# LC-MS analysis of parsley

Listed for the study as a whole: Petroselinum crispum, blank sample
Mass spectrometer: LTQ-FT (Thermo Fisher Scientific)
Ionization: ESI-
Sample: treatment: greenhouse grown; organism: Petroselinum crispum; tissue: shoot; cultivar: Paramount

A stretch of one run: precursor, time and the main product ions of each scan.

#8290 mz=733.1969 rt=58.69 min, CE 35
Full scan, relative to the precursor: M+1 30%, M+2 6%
very strong, above 50% of base peak:
334.2949 545.0627 563.8343 587.5532 588.4480 706.5289
strong, 15-50%:
575.5939 593.3331 672.6269 690.1130

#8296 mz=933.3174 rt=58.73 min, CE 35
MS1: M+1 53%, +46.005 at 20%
very strong, above 50% of base peak:
757.2647
strong, 15-50%:
889.2410
medium, 4-15%:
389.2890 739.3184 771.2954 799.1592 809.3337

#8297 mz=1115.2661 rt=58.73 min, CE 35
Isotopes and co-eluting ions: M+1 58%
very strong, above 50% of base peak:
1027.0762
strong, 15-50%:
1071.0852
medium, 4-15%:
1070.4565

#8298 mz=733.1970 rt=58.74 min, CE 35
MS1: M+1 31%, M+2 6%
very strong, above 50% of base peak:
691.3549
strong, 15-50%:
457.2321 481.2170 531.0117 546.3070 586.8962 602.4687 633.7182 717.4570
medium, 4-15%:
601.0494

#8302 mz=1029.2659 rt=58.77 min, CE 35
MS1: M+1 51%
very strong, above 50% of base peak:
985.0974

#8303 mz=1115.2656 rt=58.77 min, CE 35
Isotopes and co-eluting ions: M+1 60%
very strong, above 50% of base peak:
1027.1028
strong, 15-50%:
1070.9160

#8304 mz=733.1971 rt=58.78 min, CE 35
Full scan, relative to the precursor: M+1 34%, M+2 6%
very strong, above 50% of base peak:
691.3163
strong, 15-50%:
407.2039 426.8535 587.2548 621.8038 635.7816 647.3483 663.5818 689.3797 704.8837

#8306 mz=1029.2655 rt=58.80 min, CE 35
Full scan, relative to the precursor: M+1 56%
very strong, above 50% of base peak:
985.1584

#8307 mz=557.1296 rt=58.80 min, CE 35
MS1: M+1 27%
very strong, above 50% of base peak:
513.2130
strong, 15-50%:
514.1813
medium, 4-15%:
535.2836

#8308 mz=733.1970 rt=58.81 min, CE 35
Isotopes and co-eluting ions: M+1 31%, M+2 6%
very strong, above 50% of base peak:
691.1757
strong, 15-50%:
557.2891 587.3500 647.2546 674.0864 680.9773 693.3917 716.9490
medium, 4-15%:
586.3381 703.1441

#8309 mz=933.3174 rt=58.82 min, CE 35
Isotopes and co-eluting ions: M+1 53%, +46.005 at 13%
very strong, above 50% of base peak:
757.2700
strong, 15-50%:
889.2392
medium, 4-15%:
739.2632 771.2188 799.1487 809.2772

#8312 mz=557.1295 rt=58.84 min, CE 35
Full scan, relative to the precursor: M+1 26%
very strong, above 50% of base peak:
513.2104
strong, 15-50%:
514.1827
medium, 4-15%:
535.2505

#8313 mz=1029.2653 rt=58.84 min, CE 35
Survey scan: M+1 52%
very strong, above 50% of base peak:
985.1495

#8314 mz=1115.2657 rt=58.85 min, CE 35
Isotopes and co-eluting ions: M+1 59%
very strong, above 50% of base peak:
1028.3650
strong, 15-50%:
1027.7434 1072.0483
medium, 4-15%:
1071.4258

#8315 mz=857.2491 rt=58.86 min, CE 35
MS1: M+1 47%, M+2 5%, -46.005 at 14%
very strong, above 50% of base peak:
813.2147
medium, 4-15%:
839.2710

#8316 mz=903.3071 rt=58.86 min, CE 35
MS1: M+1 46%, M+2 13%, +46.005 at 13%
very strong, above 50% of base peak:
757.2679
strong, 15-50%:
769.1332
medium, 4-15%:
367.3284 415.2432 727.2737 859.3216

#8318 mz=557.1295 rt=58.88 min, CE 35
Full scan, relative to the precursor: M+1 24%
very strong, above 50% of base peak:
513.1423
strong, 15-50%:
514.0961
medium, 4-15%:
535.2589

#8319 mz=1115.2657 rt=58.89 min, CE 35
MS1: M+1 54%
very strong, above 50% of base peak:
1028.3094
strong, 15-50%:
1027.6136 1072.0850
medium, 4-15%:
1071.4746

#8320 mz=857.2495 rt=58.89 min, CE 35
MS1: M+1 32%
very strong, above 50% of base peak:
813.2758
medium, 4-15%:
587.2581 838.8464

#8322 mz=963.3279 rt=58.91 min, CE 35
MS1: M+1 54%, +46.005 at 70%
very strong, above 50% of base peak:
757.2056 829.2509
medium, 4-15%:
623.1862 739.2659 771.2750 809.2656 919.2841

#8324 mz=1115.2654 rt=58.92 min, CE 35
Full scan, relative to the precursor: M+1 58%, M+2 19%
very strong, above 50% of base peak:
1028.1932
strong, 15-50%:
1027.3729 1072.0981

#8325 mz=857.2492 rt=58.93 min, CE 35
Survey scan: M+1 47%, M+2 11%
very strong, above 50% of base peak:
813.1770
medium, 4-15%:
587.0286 838.5461

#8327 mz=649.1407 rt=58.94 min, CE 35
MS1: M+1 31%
very strong, above 50% of base peak:
605.1343
medium, 4-15%:
546.3025 631.3896

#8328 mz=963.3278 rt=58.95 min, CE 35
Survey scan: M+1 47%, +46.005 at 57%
very strong, above 50% of base peak:
757.3501 829.2656
medium, 4-15%:
415.2856 427.1451 623.2150 919.3616

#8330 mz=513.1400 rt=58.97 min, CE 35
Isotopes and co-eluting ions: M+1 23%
very strong, above 50% of base peak:
163.0205 349.1310 350.1339
strong, 15-50%:
164.0122 367.1826 368.2532 469.1954 470.2567
medium, 4-15%:
410.2637 491.7961

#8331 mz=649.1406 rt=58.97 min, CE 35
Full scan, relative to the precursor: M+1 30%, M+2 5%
very strong, above 50% of base peak:
605.2679
medium, 4-15%:
546.0173 588.3383 631.2603

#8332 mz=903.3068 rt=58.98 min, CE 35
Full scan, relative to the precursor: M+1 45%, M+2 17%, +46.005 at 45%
very strong, above 50% of base peak:
727.2505 757.3549 769.1549
strong, 15-50%:
859.3412
medium, 4-15%:
367.1917 385.2794 415.1050 593.1777 709.2737 779.2370

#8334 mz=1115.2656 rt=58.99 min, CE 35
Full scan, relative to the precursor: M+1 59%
very strong, above 50% of base peak:
1029.2280
strong, 15-50%:
1072.8215
medium, 4-15%:
1026.8832 1028.4100 1099.2168

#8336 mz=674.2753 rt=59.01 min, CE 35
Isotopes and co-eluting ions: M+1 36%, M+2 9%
very strong, above 50% of base peak:
272.1260 573.2949
strong, 15-50%:
401.3253 574.3174
medium, 4-15%:
254.1677 306.0498 641.1955 656.2415

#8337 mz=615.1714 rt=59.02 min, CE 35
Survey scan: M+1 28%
very strong, above 50% of base peak:
472.0864
strong, 15-50%:
428.2803 469.1825 470.2238 471.1621 514.2790
medium, 4-15%:
307.0867 427.2214 452.2427 554.2645

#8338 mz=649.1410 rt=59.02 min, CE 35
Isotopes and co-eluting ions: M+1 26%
very strong, above 50% of base peak:
605.1458
medium, 4-15%:
586.7935 604.4329 630.2138 631.3371

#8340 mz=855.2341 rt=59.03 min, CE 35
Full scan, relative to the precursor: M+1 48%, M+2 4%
very strong, above 50% of base peak:
811.1580

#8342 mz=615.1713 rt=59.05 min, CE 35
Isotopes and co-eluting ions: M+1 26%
very strong, above 50% of base peak:
472.1679
strong, 15-50%:
428.2323 469.2176 470.1652 471.1594 514.1437 554.1389
medium, 4-15%:
307.1503 308.2018 452.2276

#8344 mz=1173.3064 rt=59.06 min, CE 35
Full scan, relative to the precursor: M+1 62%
very strong, above 50% of base peak:
1129.1714

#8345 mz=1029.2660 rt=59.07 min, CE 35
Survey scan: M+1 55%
very strong, above 50% of base peak:
986.0240

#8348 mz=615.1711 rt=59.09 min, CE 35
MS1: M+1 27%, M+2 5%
very strong, above 50% of base peak:
471.1369
strong, 15-50%:
427.2640 469.1873
medium, 4-15%:
307.1511 325.2299 349.2581 451.1393 513.2039 553.2062

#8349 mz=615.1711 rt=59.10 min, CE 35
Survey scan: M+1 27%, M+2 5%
very strong, above 50% of base peak:
472.2390
strong, 15-50%:
470.1996 471.1476 514.1846
medium, 4-15%:
307.0772 308.1931 427.3553 428.1639 469.3342 554.2233

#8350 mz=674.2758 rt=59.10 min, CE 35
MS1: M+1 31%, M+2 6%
very strong, above 50% of base peak:
573.2855
strong, 15-50%:
272.2102 574.3182
medium, 4-15%:
401.2919

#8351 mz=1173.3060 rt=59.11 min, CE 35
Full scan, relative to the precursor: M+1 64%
very strong, above 50% of base peak:
1129.1646
medium, 4-15%:
469.1442

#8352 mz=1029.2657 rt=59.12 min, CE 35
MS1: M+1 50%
very strong, above 50% of base peak:
986.1676

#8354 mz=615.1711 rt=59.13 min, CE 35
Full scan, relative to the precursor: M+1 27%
very strong, above 50% of base peak:
471.1176
strong, 15-50%:
427.1645 469.2667
medium, 4-15%:
307.2311 325.1328 451.1918 513.1192 553.1314

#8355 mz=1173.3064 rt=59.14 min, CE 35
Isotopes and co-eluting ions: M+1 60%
very strong, above 50% of base peak:
1129.0851
medium, 4-15%:
469.1974

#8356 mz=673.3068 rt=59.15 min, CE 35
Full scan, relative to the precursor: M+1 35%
very strong, above 50% of base peak:
573.2778
medium, 4-15%:
641.2928

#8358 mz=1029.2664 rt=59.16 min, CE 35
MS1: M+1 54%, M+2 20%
very strong, above 50% of base peak:
986.2495
strong, 15-50%:
985.5713

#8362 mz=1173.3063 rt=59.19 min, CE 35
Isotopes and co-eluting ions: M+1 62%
very strong, above 50% of base peak:
1130.2446
medium, 4-15%:
1129.5439

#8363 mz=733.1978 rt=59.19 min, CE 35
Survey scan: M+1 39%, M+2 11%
very strong, above 50% of base peak:
689.2503
strong, 15-50%:
570.5822 587.2400 687.0499 688.3745 714.5475 715.3583
medium, 4-15%:
593.3215 612.4418 701.0051

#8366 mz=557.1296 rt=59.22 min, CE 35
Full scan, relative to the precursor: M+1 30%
very strong, above 50% of base peak:
513.1130
medium, 4-15%:
393.1699

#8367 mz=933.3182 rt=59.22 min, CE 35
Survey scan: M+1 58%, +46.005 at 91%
very strong, above 50% of base peak:
757.2531 799.1303
medium, 4-15%:
397.2546 415.3062 623.1818 739.2585 771.3039 889.2454

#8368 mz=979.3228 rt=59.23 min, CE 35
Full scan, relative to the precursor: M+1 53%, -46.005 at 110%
very strong, above 50% of base peak:
545.3805 813.6596 961.1131
strong, 15-50%:
563.2264 887.1248 889.2620 935.0518 935.8536 959.3997 962.6275

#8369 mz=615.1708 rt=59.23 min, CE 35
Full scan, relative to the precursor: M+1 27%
very strong, above 50% of base peak:
472.3959 473.2538
strong, 15-50%:
471.1607 515.2643
medium, 4-15%:
308.1758 428.2042 429.2265 470.2915 555.2509 599.1880

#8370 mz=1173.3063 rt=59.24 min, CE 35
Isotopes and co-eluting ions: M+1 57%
very strong, above 50% of base peak:
1130.1399
medium, 4-15%:
1129.4814

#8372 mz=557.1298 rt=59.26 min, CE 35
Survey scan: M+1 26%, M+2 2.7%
very strong, above 50% of base peak:
513.1341
medium, 4-15%:
393.2001

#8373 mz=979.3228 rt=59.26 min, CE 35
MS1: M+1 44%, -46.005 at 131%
very strong, above 50% of base peak:
545.3116 893.1414
strong, 15-50%:
563.1423 587.1904 798.7032 816.0785 855.4655 947.5840 949.0874 961.1823

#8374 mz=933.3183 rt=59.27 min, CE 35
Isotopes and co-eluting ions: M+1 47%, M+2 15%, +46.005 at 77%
very strong, above 50% of base peak:
758.2474
strong, 15-50%:
757.2530 800.1703
medium, 4-15%:
415.1497 416.3035 740.2289 772.3243 799.2364 890.1700

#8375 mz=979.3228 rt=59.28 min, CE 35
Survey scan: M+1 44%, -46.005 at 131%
very strong, above 50% of base peak:
434.4764 545.2368 800.3879 835.2801 899.2366 936.7843
strong, 15-50%:
641.3193 849.2478 932.5023 934.3221

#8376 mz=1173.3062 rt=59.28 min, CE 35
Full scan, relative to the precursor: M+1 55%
very strong, above 50% of base peak:
1130.2454
strong, 15-50%:
1129.5686
medium, 4-15%:
1088.2308

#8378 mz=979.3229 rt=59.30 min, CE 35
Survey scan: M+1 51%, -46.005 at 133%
very strong, above 50% of base peak:
935.3416
strong, 15-50%:
563.2945 780.4627 937.2087 960.6604 961.4413
medium, 4-15%:
729.0042 866.0144 934.1615 947.5644

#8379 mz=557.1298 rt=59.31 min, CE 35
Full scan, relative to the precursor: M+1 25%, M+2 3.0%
very strong, above 50% of base peak:
513.1529

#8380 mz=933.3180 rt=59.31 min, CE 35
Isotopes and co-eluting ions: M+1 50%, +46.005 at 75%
very strong, above 50% of base peak:
758.2997 800.1887
strong, 15-50%:
757.3904 799.1302
medium, 4-15%:
415.1894 416.3087 623.2589 740.3782 890.2419

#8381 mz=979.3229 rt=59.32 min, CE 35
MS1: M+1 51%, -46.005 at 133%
very strong, above 50% of base peak:
548.2798 563.0320 588.4898 831.3712 908.1751 936.5831
strong, 15-50%:
328.0609 432.8818 434.4083 811.3586
